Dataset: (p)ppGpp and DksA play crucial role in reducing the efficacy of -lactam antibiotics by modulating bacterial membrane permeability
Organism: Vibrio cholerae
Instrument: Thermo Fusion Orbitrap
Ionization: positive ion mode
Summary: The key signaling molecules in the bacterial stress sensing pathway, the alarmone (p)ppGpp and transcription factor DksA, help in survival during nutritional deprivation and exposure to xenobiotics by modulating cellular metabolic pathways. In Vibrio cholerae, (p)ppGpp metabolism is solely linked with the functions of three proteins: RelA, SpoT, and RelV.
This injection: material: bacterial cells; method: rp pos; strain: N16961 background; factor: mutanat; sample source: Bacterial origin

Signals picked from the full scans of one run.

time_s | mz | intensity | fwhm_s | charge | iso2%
418 | 181.0020 | 7.1e3 | 123 | - | -
418 | 239.0891 | 4.7e3 | 48 | - | -
419 | 518.2820 | 3.7e4 | 11 | - | -
419 | 371.2277 | 2.9e4 | 9 | - | -
419 | 488.2716 | 1.1e4 | 16 | - | -
421 | 563.2729 | 3.1e4 | 7 | - | -
421 | 563.9413 | 1.1e4 | 7 | - | -
421 | 171.1015 | 1.0e4 | 30 | - | -
421 | 171.0630 | 6.4e3 | 90 | - | -
421 | 205.1224 | 6.2e3 | 105 | - | -
421 | 137.0596 | 6.2e3 | 20 | - | -
421 | 134.9587 | 5.5e3 | 43 | - | -
421 | 279.2725 | 4.7e3 | 28 | - | -
421 | 307.1123 | 4.4e3 | 23 | - | -
421 | 158.0125 | 3.3e3 | 23 | - | -
423 | 153.0529 | 6.0e3 | 44 | - | -
423 | 255.1955 | 5.1e3 | 11 | - | -
423 | 198.0373 | 4.9e3 | 18 | - | -
423 | 142.9489 | 4.0e3 | 12 | - | -
425 | 152.0165 | 5.3e3 | 27 | - | -
425 | 520.1393 | 5.1e3 | 37 | - | -
426 | 227.1643 | 6.6e3 | 60 | - | -
426 | 145.0860 | 5.8e3 | 60 | - | -
426 | 164.1362 | 5.7e3 | 11 | - | -
426 | 216.1288 | 4.9e3 | 23 | - | -
426 | 115.0867 | 4.7e3 | 16 | - | -
426 | 125.1326 | 4.7e3 | 23 | - | -
426 | 144.1020 | 4.4e3 | 16 | - | -
426 | 223.0967 | 4.3e3 | 11 | - | -
426 | 167.0703 | 4.2e3 | 11 | - | -
428 | 209.1148 | 1.5e4 | 14 | - | -
428 | 235.2462 | 5.3e3 | 21 | - | -
428 | 206.0668 | 4.9e3 | 34 | - | -
430 | 148.9757 | 2.6e4 | 7 | - | -
430 | 379.1978 | 1.6e4 | 5 | - | -
430 | 342.2390 | 8.2e3 | 16 | - | -
430 | 133.9596 | 4.2e3 | 20 | - | -
432 | 573.7932 | 3.5e4 | 5 | 2 | -
432 | 417.2344 | 1.2e4 | 18 | - | -
432 | 413.2759 | 9.6e3 | 16 | - | -
432 | 143.0816 | 7.2e3 | 55 | - | -
432 | 469.0992 | 5.2e3 | 27 | - | -
432 | 141.0659 | 4.6e3 | 53 | - | -
432 | 142.0863 | 4.2e3 | 11 | - | -
434 | 236.6784 | 4.4e4 | 5 | - | -
434 | 318.1813 | 3.7e4 | 7 | - | -
434 | 171.1015 | 1.2e4 | 20 | - | -
434 | 151.0749 | 6.8e3 | 12 | - | -
434 | 257.1359 | 6.2e3 | 14 | - | -
434 | 156.1464 | 6.0e3 | 48 | - | -
434 | 104.0707 | 5.6e3 | 57 | - | -
434 | 250.1034 | 4.8e3 | 23 | - | -
434 | 359.3157 | 4.8e3 | 37 | - | -
434 | 194.1468 | 3.9e3 | 12 | - | -
435 | 415.2540 | 4.0e4 | 9 | - | -
435 | 127.0754 | 3.2e4 | 87 | - | -
435 | 167.1067 | 2.1e4 | 341 | - | -
435 | 244.0945 | 1.5e4 | 30 | - | -
435 | 235.0941 | 1.2e4 | 9 | - | -
435 | 159.1016 | 8.9e3 | 461 | - | -
435 | 399.2602 | 8.8e3 | 9 | - | -
435 | 128.1071 | 6.9e3 | 121 | - | -
437 | 279.1703 | 4.1e4 | 9 | - | -
437 | 437.2359 | 4.0e4 | 7 | - | -
437 | 213.1122 | 7.4e3 | 12 | - | -
437 | 129.0545 | 7.1e3 | 23 | - | -
437 | 229.1436 | 5.3e3 | 20 | - | -
437 | 112.0758 | 4.0e3 | 11 | - | -
439 | 380.1817 | 4.1e4 | 9 | - | -
439 | 528.3030 | 3.4e4 | 7 | - | -
439 | 148.9757 | 2.6e4 | 11 | - | -
439 | 289.2738 | 1.3e4 | 372 | - | -
439 | 437.8586 | 1.1e4 | 9 | - | -
439 | 137.0598 | 5.6e3 | 25 | - | -
441 | 590.2678 | 3.4e4 | 5 | 2 | -
441 | 226.1591 | 6.5e3 | 135 | - | -
441 | 190.0863 | 6.4e3 | 32 | - | -
441 | 212.0530 | 5.6e3 | 80 | - | -
441 | 76.0395 | 4.7e3 | 34 | - | -
441 | 115.0382 | 4.0e3 | 28 | - | -
442 | 129.0911 | 2.6e4 | 466 | - | -
442 | 141.0911 | 2.0e4 | 35 | - | -
442 | 165.0907 | 1.4e4 | 12 | - | -
442 | 215.1430 | 9.4e3 | 12 | - | -
442 | 271.1693 | 8.7e3 | 12 | - | -
442 | 136.1050 | 6.2e3 | 60 | - | -
442 | 306.2429 | 5.5e3 | 34 | - | -
442 | 181.0859 | 5.2e3 | 51 | - | -
442 | 169.0471 | 4.1e3 | 20 | - | -
444 | 486.2923 | 2.9e4 | 5 | - | -
444 | 213.0733 | 1.7e4 | 16 | - | -
444 | 270.0973 | 1.1e4 | 11 | - | -
444 | 112.1203 | 9.5e3 | 489 | - | -
444 | 158.9631 | 6.7e3 | 30 | - | -
444 | 243.1955 | 6.2e3 | 66 | - | -
446 | 359.2290 | 1.5e4 | 20 | - | -
446 | 431.2502 | 1.5e4 | 12 | - | -
446 | 247.0941 | 1.0e4 | 7 | - | -
446 | 225.1122 | 7.0e3 | 16 | - | -
446 | 179.1067 | 4.7e3 | 12 | - | -
446 | 150.0059 | 4.6e3 | 14 | - | -
446 | 332.2796 | 4.3e3 | 12 | - | -
448 | 631.3295 | 2.4e4 | 5 | - | -
448 | 332.2180 | 1.7e4 | 7 | - | -
448 | 205.0859 | 1.4e4 | 23 | - | -
448 | 279.1203 | 6.9e3 | 41 | - | -
448 | 238.0789 | 4.8e3 | 20 | - | -
448 | 428.3818 | 4.1e3 | 12 | - | -
450 | 481.2620 | 3.9e4 | 7 | - | -
450 | 217.0472 | 1.7e4 | 9 | - | -
450 | 182.0812 | 1.6e4 | 9 | - | -
450 | 334.7265 | 1.4e4 | 12 | - | -
450 | 136.0757 | 8.0e3 | 25 | - | -
450 | 282.2792 | 7.7e3 | 252 | - | -
450 | 81.0530 | 7.6e3 | 67 | - | -
450 | 250.2014 | 5.2e3 | 90 | - | -
451 | 302.2075 | 2.1e4 | 9 | - | -
451 | 474.2558 | 1.6e4 | 11 | - | -
451 | 149.9611 | 6.1e3 | 16 | - | -
451 | 179.0684 | 5.6e3 | 34 | - | -
451 | 187.0714 | 5.2e3 | 27 | - | -
453 | 162.9914 | 4.3e4 | 7 | - | -
453 | 373.2447 | 3.9e4 | 9 | - | -
453 | 445.2658 | 3.4e4 | 7 | - | -
453 | 203.1642 | 8.2e3 | 325 | - | -
453 | 129.0545 | 6.7e3 | 9 | - | -
453 | 117.1023 | 6.3e3 | 25 | - | -
453 | 520.1391 | 6.2e3 | 20 | - | -
453 | 176.9845 | 4.1e3 | 14 | - | -
455 | 159.0652 | 4.3e4 | 11 | - | -
455 | 572.3294 | 3.9e4 | 7 | - | -
455 | 191.0679 | 1.0e4 | 18 | - | -
455 | 151.0751 | 6.7e3 | 20 | - | -
455 | 181.0020 | 5.8e3 | 27 | - | -
455 | 280.9936 | 5.2e3 | 14 | - | -
455 | 209.0785 | 4.4e3 | 27 | - | -
457 | 425.2760 | 2.5e4 | 7 | - | -
457 | 169.0859 | 1.4e4 | 74 | - | -
457 | 444.2449 | 1.3e4 | 18 | - | -
457 | 171.1015 | 1.1e4 | 25 | - | -
457 | 280.0968 | 5.5e3 | 27 | - | -
457 | 112.0758 | 5.1e3 | 12 | - | -
457 | 179.1048 | 4.9e3 | 76 | - | -
458 | 520.3330 | 4.2e4 | 7 | - | -
458 | 525.2881 | 4.0e4 | 7 | - | -
458 | 153.0910 | 2.2e4 | 50 | - | -
458 | 193.0836 | 1.9e4 | 9 | - | -
458 | 175.0729 | 9.0e3 | 11 | - | -
458 | 223.0947 | 6.5e3 | 34 | - | -
458 | 265.2527 | 6.4e3 | 41 | - | -
458 | 162.9737 | 5.7e3 | 37 | - | -
458 | 195.1016 | 4.9e3 | 18 | - | -
460 | 503.3064 | 2.8e4 | 7 | - | -
460 | 69.0700 | 1.7e4 | 367 | - | -
460 | 231.1704 | 1.7e4 | 7 | - | -
460 | 394.3470 | 6.9e3 | 144 | - | -
460 | 134.0380 | 5.2e3 | 16 | - | -
462 | 262.0744 | 2.2e4 | 7 | - | -
462 | 284.0564 | 1.6e4 | 7 | - | -
462 | 571.8189 | 1.2e4 | 7 | - | -
462 | 199.0965 | 8.3e3 | 25 | - | -
464 | 205.0857 | 1.3e4 | 7 | - | -
464 | 372.1060 | 9.3e3 | 48 | - | -
464 | 151.0752 | 7.4e3 | 12 | - | -
464 | 158.0812 | 5.8e3 | 18 | - | -
464 | 163.1482 | 5.7e3 | 20 | - | -
464 | 181.0496 | 5.7e3 | 18 | - | -
464 | 153.0523 | 5.2e3 | 20 | - | -
465 | 197.0784 | 2.6e4 | 9 | - | -
465 | 457.2479 | 1.8e4 | 7 | - | -
465 | 546.2770 | 1.3e4 | 14 | - | -
465 | 157.0859 | 1.2e4 | 183 | - | -
465 | 189.1122 | 5.1e3 | 11 | - | -
465 | 215.0662 | 5.0e3 | 11 | - | -
465 | 164.9801 | 4.9e3 | 27 | - | -
465 | 144.1020 | 4.2e3 | 23 | - | -
467 | 183.0628 | 4.1e4 | 9 | - | -
467 | 569.3142 | 3.2e4 | 5 | - | -
467 | 374.2287 | 3.0e4 | 11 | - | -
467 | 394.1973 | 2.7e4 | 9 | - | -
467 | 346.2337 | 2.2e4 | 7 | - | -
467 | 427.2916 | 1.8e4 | 9 | - | -
467 | 530.3185 | 1.2e4 | 12 | - | -
467 | 313.2140 | 6.0e3 | 9 | - | -
467 | 198.0373 | 5.4e3 | 30 | - | -
469 | 177.1121 | 3.5e4 | 11 | - | -
469 | 253.2526 | 7.0e3 | 25 | - | -
469 | 221.0785 | 5.5e3 | 16 | - | -
471 | 131.1067 | 1.5e4 | 12 | - | -
471 | 218.0280 | 1.1e4 | 23 | - | -
473 | 473.2969 | 1.7e4 | 11 | - | -
473 | 472.3131 | 1.2e4 | 7 | - | -
473 | 250.1034 | 5.8e3 | 21 | - | -
473 | 235.0941 | 5.4e3 | 18 | - | -
474 | 193.0835 | 2.5e4 | 9 | - | -
474 | 195.0628 | 1.4e4 | 11 | - | -
474 | 185.0808 | 1.2e4 | 41 | - | -
474 | 593.1579 | 1.1e4 | 225 | - | -
474 | 122.0094 | 9.8e3 | 18 | - | -
474 | 433.2447 | 9.3e3 | 7 | - | -
